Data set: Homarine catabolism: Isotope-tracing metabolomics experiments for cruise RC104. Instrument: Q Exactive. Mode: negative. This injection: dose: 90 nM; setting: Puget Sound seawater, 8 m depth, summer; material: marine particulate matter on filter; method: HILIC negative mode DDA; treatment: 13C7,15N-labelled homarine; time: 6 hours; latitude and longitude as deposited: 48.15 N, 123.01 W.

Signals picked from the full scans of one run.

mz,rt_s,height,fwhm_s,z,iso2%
65.9972,1022,3.6e4,12,-,-
160.0505,1022,3.1e4,10,-,-
108.0553,1022,3.0e4,17,-,-
110.0427,1022,2.8e4,35,-,-
173.0823,1022,2.6e4,25,-,-
98.0346,1022,2.4e4,7,-,-
84.0190,1022,2.4e4,9,-,-
165.0771,1022,2.1e4,27,-,-
104.0240,1022,2.1e4,16,-,-
146.0541,1022,1.9e4,16,-,-
174.0663,1022,1.9e4,46,-,-
92.0321,1022,1.9e4,39,-,-
126.0296,1022,1.8e4,13,-,-
135.0664,1022,1.8e4,9,-,-
61.0140,1022,1.8e4,113,-,-
151.0614,1022,1.7e4,36,-,-
176.0456,1022,1.3e4,10,-,-
67.0288,1022,1.3e4,29,-,-
201.0772,1022,1.2e4,26,-,-
237.1238,1023,1.7e4,83,-,-
61.1153,1024,2.9e4,10,-,-
61.0364,1024,2.0e4,30,-,-
134.9598,1024,1.8e4,12,-,-
135.9815,1024,1.6e4,52,-,-
211.7862,1024,1.3e4,31,-,-
160.9483,1024,1.3e4,88,-,-
63.9912,1024,1.2e4,37,-,-
61.0166,1025,4.0e4,6,-,-
274.9089,1025,1.8e4,32,-,-
61.0200,1025,1.3e4,39,-,-
212.2366,1025,1.2e4,16,-,-
61.1149,1028,8.2e4,35,-,-
211.2790,1028,4.8e4,19,-,-
96.9834,1028,1.6e4,18,-,-
199.9563,1028,1.3e4,10,-,-
61.0006,1029,1.1e5,26,-,-
163.0615,1029,7.1e4,8,-,-
131.0351,1029,6.5e4,5,-,-
149.0457,1029,4.2e4,6,-,-
119.0238,1029,3.2e4,11,-,-
89.0131,1029,2.2e4,9,-,-
137.0457,1029,1.5e4,14,-,-
95.0601,1029,1.5e4,16,-,-
211.9168,1029,1.5e4,11,-,-
283.8798,1031,1.4e4,8,-,-
315.8828,1031,1.2e4,8,-,-
264.9426,1032,1.6e4,152,-,-
88.9866,1032,1.2e4,16,-,-
121.0282,1036,2.9e4,17,-,-
119.0602,1036,1.3e4,15,-,-
157.0107,1036,1.3e4,12,-,-
214.0806,1038,1.1e5,11,-,-
61.0167,1038,5.2e4,11,-,-
138.9363,1038,1.5e4,21,-,-
150.9583,1039,4.0e4,96,-,-
200.9529,1039,1.5e4,75,-,-
145.0508,1040,9.2e4,7,-,-
131.0351,1040,7.4e4,10,-,-
61.0165,1040,2.9e4,22,-,-
265.9096,1040,2.0e4,41,-,-
150.0298,1040,1.5e4,36,-,-
61.0013,1040,1.4e4,13,-,-
61.9980,1041,2.0e4,6,-,-
296.8972,1041,1.4e4,26,-,-
212.1308,1042,3.4e4,16,-,-
98.0346,1042,1.8e4,20,-,-
220.9158,1042,1.8e4,11,-,-
92.9585,1042,1.2e4,21,-,-
87.0438,1043,5.2e4,117,-,-
228.0693,1043,2.7e4,21,-,-
235.1208,1043,2.0e4,49,-,-
184.0065,1043,1.9e4,50,-,-
125.8983,1043,1.5e4,109,-,-
158.0072,1045,8.3e4,167,-,-
106.9423,1045,2.8e4,9,-,-
92.9999,1045,1.8e4,14,-,-
206.1622,1045,1.6e4,125,-,-
138.9362,1045,1.4e4,15,-,-
295.8869,1045,1.3e4,35,-,-
188.9534,1046,5.8e4,87,-,-
121.0282,1046,3.5e4,36,-,-
158.9552,1046,1.6e4,45,-,-
221.1539,1046,1.4e4,44,-,-
262.9011,1047,1.6e4,16,-,-
80.0104,1049,2.7e4,134,-,-
61.0257,1049,1.4e4,34,-,-
256.2359,1050,2.2e4,46,-,-
304.8859,1050,1.4e4,10,-,-
73.0281,1051,2.6e4,61,-,-
241.9227,1051,2.0e4,58,-,-
190.9512,1051,1.4e4,20,-,-
356.8935,1053,1.6e4,52,-,-
263.9113,1053,1.6e4,39,-,-
252.9136,1053,1.2e4,17,-,-
212.0177,1054,3.5e4,58,-,-
157.0108,1054,2.0e4,8,-,-
132.8666,1054,1.9e4,19,-,-
275.8909,1054,1.7e4,54,-,-
322.9179,1054,1.5e4,14,-,-
212.1250,1054,1.5e4,10,-,-
193.9722,1054,1.4e4,29,-,-
61.0025,1055,1.7e4,59,-,-
117.0908,1055,1.4e4,23,-,-
96.9761,1057,3.4e4,205,-,-
199.1695,1057,1.5e4,27,-,-
101.0594,1058,6.3e4,264,-,-
92.0492,1059,4.5e4,162,-,-
125.8990,1061,2.0e4,57,-,-
61.1149,1062,8.4e4,15,-,-
211.2790,1062,4.2e4,18,-,-
232.9237,1063,1.7e4,46,-,-
61.0006,1064,1.1e5,9,-,-
145.0508,1064,8.9e4,5,-,-
212.1316,1064,3.3e4,35,-,-
157.0103,1064,1.4e4,9,-,-
192.9716,1066,4.1e4,175,-,-
61.0160,1066,2.0e4,18,-,-
116.0190,1066,1.4e4,30,-,-
92.9660,1067,1.6e4,22,-,-
286.8883,1067,1.3e4,16,-,-
89.0132,1068,1.7e4,33,-,-
160.9532,1068,1.4e4,120,-,-
200.0933,1068,1.2e4,12,-,-
145.0508,1070,1.1e5,9,-,-
105.9346,1070,2.5e4,47,-,-
92.9743,1070,1.7e4,31,-,-
157.0102,1070,1.6e4,16,-,-
191.0566,1070,1.3e4,9,-,-
158.0461,1070,1.3e4,17,-,-
132.0191,1070,1.2e4,9,-,-
298.9030,1071,2.2e4,14,-,-
288.8972,1071,1.5e4,11,-,-
108.0383,1071,1.5e4,22,-,-
184.0620,1071,1.2e4,10,-,-
267.9023,1072,1.5e4,15,-,-
215.0820,1072,1.3e4,9,-,-
61.0360,1074,4.2e4,31,-,-
61.0166,1074,2.0e4,11,-,-
266.9199,1074,1.2e4,12,-,-
88.0027,1075,1.3e4,68,-,-
192.9087,1075,1.3e4,14,-,-
61.0005,1076,1.1e5,16,-,-
61.1149,1077,8.5e4,11,-,-
212.8739,1077,4.8e4,10,-,-
211.2790,1077,4.6e4,9,-,-
121.0282,1077,3.6e4,8,-,-
246.9126,1077,1.2e4,12,-,-
138.0185,1078,2.0e4,52,-,-
157.0105,1078,1.6e4,19,-,-
116.0340,1078,1.4e4,63,-,-
304.8863,1080,1.5e4,21,-,-
240.9458,1080,1.2e4,20,-,-
141.0002,1081,7.7e4,88,-,-
233.9058,1081,1.4e4,27,-,-
200.9529,1081,1.4e4,26,-,-
118.0077,1082,4.3e4,74,-,-
235.1208,1082,1.7e4,69,-,-
208.9405,1082,1.6e4,52,-,-
143.0701,1082,1.2e4,22,-,-
115.0387,1083,2.9e4,27,-,-
134.9597,1083,2.4e4,28,-,-
220.9158,1083,1.9e4,42,-,-
93.0000,1083,1.4e4,12,-,-
98.9655,1085,9.5e4,60,-,-
214.9330,1086,4.1e4,23,-,-
121.0282,1086,2.4e4,11,-,-
295.8870,1086,1.7e4,30,-,-
117.0193,1088,1.3e4,15,-,-
76.9867,1089,2.7e4,8,-,-
265.9096,1089,2.5e4,12,-,-
84.0190,1089,2.3e4,27,-,-
240.9457,1090,1.5e4,6,-,-
61.1149,1091,8.0e4,12,-,-
211.2790,1091,4.4e4,20,-,-
61.0255,1093,1.6e4,16,-,-
61.0152,1093,1.3e4,9,-,-
284.2674,1093,1.3e4,22,-,-
286.8880,1093,1.3e4,17,-,-
164.9384,1094,3.3e4,163,-,-
95.0601,1094,1.3e4,39,-,-
275.9074,1094,1.3e4,15,-,-
252.9205,1094,1.2e4,5,-,-
109.0758,1095,2.3e4,45,-,-
200.0933,1095,1.2e4,7,-,-
131.0351,1097,8.5e4,13,-,-
157.0108,1097,1.8e4,8,-,-
160.0618,1097,1.7e4,33,-,-
61.0018,1097,1.6e4,44,-,-
184.0620,1097,1.5e4,29,-,-
176.0456,1097,1.2e4,15,-,-
149.0457,1098,4.3e4,13,-,-
190.9178,1098,3.6e4,194,-,-
212.1226,1098,1.9e4,99,-,-
97.0030,1098,1.5e4,9,-,-
174.0663,1098,1.5e4,29,-,-
126.0297,1098,1.3e4,17,-,-
158.0461,1098,1.3e4,16,-,-
72.9918,1098,1.3e4,7,-,-
316.9011,1100,1.4e4,13,-,-
191.0931,1100,1.3e4,13,-,-
